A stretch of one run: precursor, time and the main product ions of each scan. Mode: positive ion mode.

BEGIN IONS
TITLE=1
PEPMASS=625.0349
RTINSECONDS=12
477.988 7
540.006 13
558.015 6
622.028 100
623.030 33
END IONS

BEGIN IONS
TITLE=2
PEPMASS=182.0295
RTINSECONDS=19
97.970 100
100.931 20
101.951 14
108.977 16
112.970 22
113.963 26
118.940 17
126.988 21
128.980 12
130.979 29
140.976 12
144.997 34
159.015 19
160.014 11
END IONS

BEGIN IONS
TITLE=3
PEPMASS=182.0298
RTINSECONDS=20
78.966 18
80.945 24
97.969 100
108.975 20
112.971 18
113.964 34
116.965 24
118.943 17
126.989 20
130.981 61
132.977 17
142.983 17
144.998 40
159.011 42
END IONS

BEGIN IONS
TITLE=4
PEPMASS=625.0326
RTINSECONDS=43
477.989 7
540.004 12
558.015 5
622.028 100
623.031 36
END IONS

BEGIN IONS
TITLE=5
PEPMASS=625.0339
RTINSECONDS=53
393.970 4
475.993 4
477.988 6
540.005 12
558.017 5
622.028 100
623.030 34
END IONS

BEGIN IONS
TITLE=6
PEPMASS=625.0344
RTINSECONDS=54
393.971 4
475.992 4
477.989 6
540.005 11
558.016 4
622.028 100
623.031 35
END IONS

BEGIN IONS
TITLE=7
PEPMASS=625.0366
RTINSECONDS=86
477.988 5
540.006 14
541.007 4
558.017 5
622.029 100
623.030 35
END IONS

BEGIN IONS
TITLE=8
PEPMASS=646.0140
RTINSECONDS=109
151.140 8
172.089 9
336.909 11
350.298 9
353.303 8
380.827 9
443.435 11
445.816 9
449.880 8
492.831 9
495.850 8
563.069 12
607.730 8
644.011 100
END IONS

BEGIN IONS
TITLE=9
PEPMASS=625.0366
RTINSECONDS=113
455.985 4
477.989 6
540.005 14
558.015 5
622.029 100
623.030 33
END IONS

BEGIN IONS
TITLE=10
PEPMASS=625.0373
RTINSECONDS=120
393.970 4
477.988 6
540.006 15
541.009 4
558.016 4
622.029 100
623.031 31
END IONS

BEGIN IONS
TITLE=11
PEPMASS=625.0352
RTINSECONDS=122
477.988 5
540.005 13
558.015 5
622.029 100
623.031 34
END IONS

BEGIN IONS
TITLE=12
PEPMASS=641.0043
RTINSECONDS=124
207.986 49
228.950 50
355.905 50
441.862 50
479.996 49
496.700 58
497.987 59
499.864 57
515.556 65
558.056 60
560.713 50
583.010 53
602.025 100
603.032 82
END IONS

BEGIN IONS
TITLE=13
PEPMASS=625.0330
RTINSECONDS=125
475.992 4
477.989 6
540.005 14
541.007 4
558.018 4
622.028 100
623.031 33
END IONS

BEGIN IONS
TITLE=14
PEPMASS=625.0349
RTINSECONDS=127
393.971 4
477.990 6
540.006 11
558.015 5
622.028 100
623.031 35
END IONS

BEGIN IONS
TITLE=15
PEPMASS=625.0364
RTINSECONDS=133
393.972 4
477.988 5
540.006 15
541.008 4
558.016 5
622.028 100
623.031 32
END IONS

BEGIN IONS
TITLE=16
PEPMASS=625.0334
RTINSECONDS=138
393.970 5
455.987 4
475.993 5
477.987 5
540.005 15
558.016 5
622.029 100
623.031 39
END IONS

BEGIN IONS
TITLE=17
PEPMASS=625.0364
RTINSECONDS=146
475.992 4
477.988 5
540.006 14
622.029 100
623.031 34
END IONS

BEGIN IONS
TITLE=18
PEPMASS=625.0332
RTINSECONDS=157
477.988 5
540.006 15
541.007 4
558.014 4
622.029 100
623.031 33
END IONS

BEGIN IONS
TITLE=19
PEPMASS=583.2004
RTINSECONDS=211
303.095 100
304.098 19
558.009 4
END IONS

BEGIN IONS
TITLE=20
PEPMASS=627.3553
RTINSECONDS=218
125.994 4
172.093 6
191.124 4
342.240 4
383.812 4
458.001 4
480.003 4
483.702 4
541.020 4
542.014 7
560.021 5
624.031 31
625.029 12
627.353 100
END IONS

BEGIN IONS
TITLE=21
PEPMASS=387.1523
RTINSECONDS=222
114.058 7
114.962 6
115.058 6
119.076 7
133.967 8
171.118 6
231.871 6
258.881 6
262.908 6
300.905 6
341.160 6
341.303 6
343.156 10
387.153 100
END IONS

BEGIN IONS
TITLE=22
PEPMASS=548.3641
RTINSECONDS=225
89.066 8
103.075 100
104.077 7
133.086 8
147.104 29
148.106 7
164.023 7
191.129 8
221.143 8
352.953 7
367.845 8
376.872 7
531.327 8
548.362 37
END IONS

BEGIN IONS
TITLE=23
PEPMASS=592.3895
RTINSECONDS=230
46.952 9
87.045 9
103.075 100
133.082 15
147.103 53
181.079 10
382.890 8
400.943 8
424.385 8
456.853 10
474.186 9
506.313 8
519.057 8
592.391 10
END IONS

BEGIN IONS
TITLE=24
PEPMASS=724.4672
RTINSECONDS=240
103.076 100
117.092 13
132.987 10
133.085 14
147.102 50
161.121 9
177.115 11
253.165 9
279.187 10
367.226 9
430.972 8
557.840 8
622.044 11
724.466 82
END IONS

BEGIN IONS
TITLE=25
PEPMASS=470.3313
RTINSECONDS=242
46.907 48
119.961 38
140.004 58
155.071 100
172.100 96
173.080 72
187.101 45
199.107 58
217.108 98
273.894 44
318.882 41
331.910 50
359.259 39
389.206 44
END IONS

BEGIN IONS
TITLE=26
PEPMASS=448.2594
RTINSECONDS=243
101.063 6
145.052 3
149.072 3
166.053 3
173.081 3
217.109 4
296.845 3
313.223 3
359.270 4
405.034 3
405.210 33
406.212 3
407.219 5
448.258 100
END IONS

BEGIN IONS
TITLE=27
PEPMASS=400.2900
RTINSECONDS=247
89.061 56
103.075 100
113.966 26
115.960 48
133.086 36
133.971 38
141.062 27
147.104 53
174.904 26
175.053 37
247.934 30
331.958 32
376.004 28
398.235 30
END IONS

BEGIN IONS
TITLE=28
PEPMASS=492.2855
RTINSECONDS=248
89.060 3
230.143 3
234.128 3
242.988 3
243.069 3
325.979 3
336.950 3
407.820 3
449.236 32
450.233 8
451.224 3
452.964 3
456.237 3
492.286 100
END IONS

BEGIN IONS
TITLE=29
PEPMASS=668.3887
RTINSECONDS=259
155.066 3
172.098 2
173.084 2
415.972 2
455.992 3
540.007 4
558.005 2
564.920 2
620.535 2
622.027 40
623.029 8
624.035 3
625.339 4
668.391 100
END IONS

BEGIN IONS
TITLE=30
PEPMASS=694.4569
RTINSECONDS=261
103.076 100
104.080 18
117.090 13
147.102 84
148.106 19
191.128 25
209.137 10
235.154 11
249.175 10
324.208 11
337.219 11
455.277 10
519.197 10
694.454 14
END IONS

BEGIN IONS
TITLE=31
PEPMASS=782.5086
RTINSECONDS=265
103.076 100
104.078 11
117.092 12
147.102 75
148.106 13
172.091 8
177.110 10
191.128 11
235.150 10
279.181 9
293.202 11
411.268 8
779.506 8
782.513 13
END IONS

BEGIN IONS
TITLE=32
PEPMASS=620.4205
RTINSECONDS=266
125.993 6
289.942 10
331.954 14
351.960 6
393.970 20
413.977 14
415.970 12
455.987 13
457.980 7
475.994 23
477.991 33
540.006 100
541.009 10
558.016 27
END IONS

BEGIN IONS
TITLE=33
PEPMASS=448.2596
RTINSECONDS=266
111.042 19
126.067 9
156.075 10
169.085 11
172.098 8
185.078 9
199.092 10
214.120 10
247.140 9
257.135 11
317.153 11
345.187 9
389.214 14
448.260 100
END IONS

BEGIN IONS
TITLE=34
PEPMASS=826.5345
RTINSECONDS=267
103.076 100
104.080 6
147.101 74
177.113 13
191.127 22
192.126 12
235.158 16
265.160 9
285.925 6
325.215 6
354.268 7
425.257 8
429.272 8
826.531 23
END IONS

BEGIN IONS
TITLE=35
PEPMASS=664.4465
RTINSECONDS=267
103.075 12
103.094 7
133.086 5
146.098 5
147.099 7
204.978 6
344.240 6
455.986 9
539.998 7
558.021 6
622.026 100
623.035 8
662.389 6
664.439 13
END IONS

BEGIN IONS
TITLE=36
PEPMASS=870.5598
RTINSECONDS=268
89.062 18
103.075 100
131.073 9
133.065 10
133.090 13
147.101 89
148.114 20
191.126 14
254.100 11
367.227 13
425.280 11
601.399 10
644.002 10
870.569 39
END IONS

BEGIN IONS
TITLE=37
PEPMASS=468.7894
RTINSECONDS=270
89.062 28
102.067 27
103.076 100
147.101 30
151.084 34
155.066 28
233.067 30
234.114 38
275.154 30
363.197 61
407.228 71
408.225 29
451.250 54
452.255 40
END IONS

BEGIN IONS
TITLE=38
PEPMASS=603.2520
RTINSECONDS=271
103.078 1
147.102 1
172.097 2
218.010 1
262.142 1
263.137 1
474.242 1
516.912 1
531.744 1
559.258 2
560.270 2
592.713 1
596.796 1
603.251 100
END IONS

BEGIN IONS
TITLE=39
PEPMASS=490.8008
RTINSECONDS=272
100.078 24
102.067 25
103.076 100
123.093 32
147.101 51
170.087 26
403.223 26
407.220 38
447.256 34
448.258 28
451.248 42
452.252 28
488.212 92
489.216 25
END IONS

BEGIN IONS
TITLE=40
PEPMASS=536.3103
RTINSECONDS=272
125.056 7
156.074 7
184.111 9
214.116 9
244.128 10
257.135 7
271.154 12
273.129 7
345.190 7
361.116 8
361.182 7
389.218 7
477.262 9
536.309 100
END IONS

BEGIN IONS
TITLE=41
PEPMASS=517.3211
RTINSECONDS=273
89.062 12
103.076 63
104.053 11
123.092 14
133.086 16
147.100 14
319.171 13
405.225 18
407.217 11
475.205 12
476.205 12
495.779 11
515.293 100
515.795 75
END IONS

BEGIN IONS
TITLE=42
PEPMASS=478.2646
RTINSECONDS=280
127.075 9
155.071 89
156.075 9
173.081 45
185.063 10
217.109 47
238.042 10
260.047 12
261.136 17
345.157 11
389.181 36
433.205 100
434.214 32
478.264 23
END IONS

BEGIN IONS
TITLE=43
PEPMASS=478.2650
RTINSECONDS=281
111.043 19
112.046 10
155.071 94
156.072 25
173.082 33
217.105 26
238.065 10
260.051 12
261.135 13
345.157 13
389.186 16
433.206 100
434.207 18
478.261 12
END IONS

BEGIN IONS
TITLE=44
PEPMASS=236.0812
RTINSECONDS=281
100.992 39
111.044 50
113.059 31
123.012 17
139.007 42
141.022 40
145.018 56
155.070 100
157.018 22
159.033 30
163.028 51
181.037 25
185.012 17
229.076 17
END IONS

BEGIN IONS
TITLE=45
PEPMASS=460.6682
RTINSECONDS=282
145.023 18
154.027 15
155.071 40
158.048 21
167.037 20
179.000 13
180.044 29
189.049 26
244.067 100
245.068 20
271.027 11
289.036 39
457.197 11
458.197 50
END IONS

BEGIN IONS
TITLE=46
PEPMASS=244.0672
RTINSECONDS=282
100.967 11
111.046 32
116.964 100
132.959 17
134.974 28
155.071 24
156.995 11
157.084 12
158.975 17
160.988 30
177.001 12
179.000 53
184.985 16
205.015 16
END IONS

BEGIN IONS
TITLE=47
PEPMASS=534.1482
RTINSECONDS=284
145.018 6
155.072 6
163.030 4
251.081 6
255.053 7
273.065 29
289.035 7
291.074 14
327.073 5
345.087 5
361.116 6
377.090 8
471.152 8
534.148 100
END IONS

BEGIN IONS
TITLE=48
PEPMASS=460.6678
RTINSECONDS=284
111.043 9
145.023 43
155.069 32
167.035 17
168.057 11
173.082 10
178.999 18
189.046 15
244.068 26
245.068 27
259.035 10
289.036 16
457.199 11
458.196 100
END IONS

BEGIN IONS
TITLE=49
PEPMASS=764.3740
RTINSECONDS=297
173.080 1
764.375 100
END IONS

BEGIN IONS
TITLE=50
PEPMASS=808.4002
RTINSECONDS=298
133.085 2
135.008 1
173.082 2
177.112 1
217.108 2
262.134 1
805.446 1
806.457 1
808.399 100
END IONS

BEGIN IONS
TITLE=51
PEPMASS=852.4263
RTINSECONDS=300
86.094 4
89.060 3
133.085 5
173.083 5
177.115 3
243.121 3
261.133 5
435.201 4
517.179 3
622.018 4
694.117 3
849.867 3
850.460 3
852.426 100
END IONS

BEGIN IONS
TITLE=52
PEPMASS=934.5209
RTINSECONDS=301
133.086 43
155.070 95
173.082 46
177.111 32
217.107 77
261.133 64
305.158 26
389.181 43
477.233 54
478.233 32
521.258 46
653.359 25
917.488 42
934.517 100
END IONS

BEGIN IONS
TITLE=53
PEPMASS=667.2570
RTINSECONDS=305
111.045 5
123.091 5
200.120 5
217.101 5
332.012 5
429.941 5
433.210 5
538.265 5
540.006 13
582.679 5
618.734 5
622.030 67
623.030 12
667.257 100
END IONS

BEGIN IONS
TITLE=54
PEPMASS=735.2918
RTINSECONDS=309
155.086 2
254.098 2
320.129 1
377.127 1
414.795 1
419.974 1
433.197 1
434.206 1
443.364 1
500.906 1
506.188 1
574.940 1
691.316 2
735.293 100
END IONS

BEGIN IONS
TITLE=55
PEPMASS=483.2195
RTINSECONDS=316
136.930 5
155.074 6
172.100 14
254.099 12
278.898 4
291.075 4
308.107 5
335.936 4
340.110 5
422.773 5
423.902 5
464.324 5
481.230 5
483.219 100
END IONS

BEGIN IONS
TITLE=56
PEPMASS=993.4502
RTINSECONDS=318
102.091 4
131.078 4
219.121 4
261.140 5
318.935 3
522.760 3
539.257 3
676.241 4
687.605 3
688.080 4
751.475 3
769.127 3
791.318 4
993.449 100
END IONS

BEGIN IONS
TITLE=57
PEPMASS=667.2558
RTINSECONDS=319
103.075 6
174.082 6
219.080 7
361.112 7
375.014 6
378.344 6
415.973 10
424.103 6
539.285 6
540.008 6
565.250 7
622.029 70
623.039 17
667.257 100
END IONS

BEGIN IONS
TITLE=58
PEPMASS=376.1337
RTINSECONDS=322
100.988 23
111.042 22
145.017 56
149.071 23
155.070 78
163.028 69
181.060 27
203.026 17
219.076 78
220.080 25
251.081 100
255.053 26
273.065 57
376.134 43
END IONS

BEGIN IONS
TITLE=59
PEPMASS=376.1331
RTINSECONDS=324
100.993 19
145.017 60
149.071 22
155.069 84
163.028 34
167.003 26
181.059 34
219.079 61
251.080 100
273.062 36
291.073 22
299.085 20
331.215 23
376.132 51
END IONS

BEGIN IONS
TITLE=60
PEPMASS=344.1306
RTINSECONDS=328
100.992 8
111.044 14
113.060 8
145.018 44
155.071 100
163.028 39
181.041 11
181.062 13
251.081 75
255.055 12
273.064 40
291.075 18
322.116 12
344.130 17
END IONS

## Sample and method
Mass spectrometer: maXis
Run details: run type: blank; method: C18 reversed phase, positive mode, LC-MS/MS, maXis Impact
Project: Swab background analysis of catchall buccal swabs
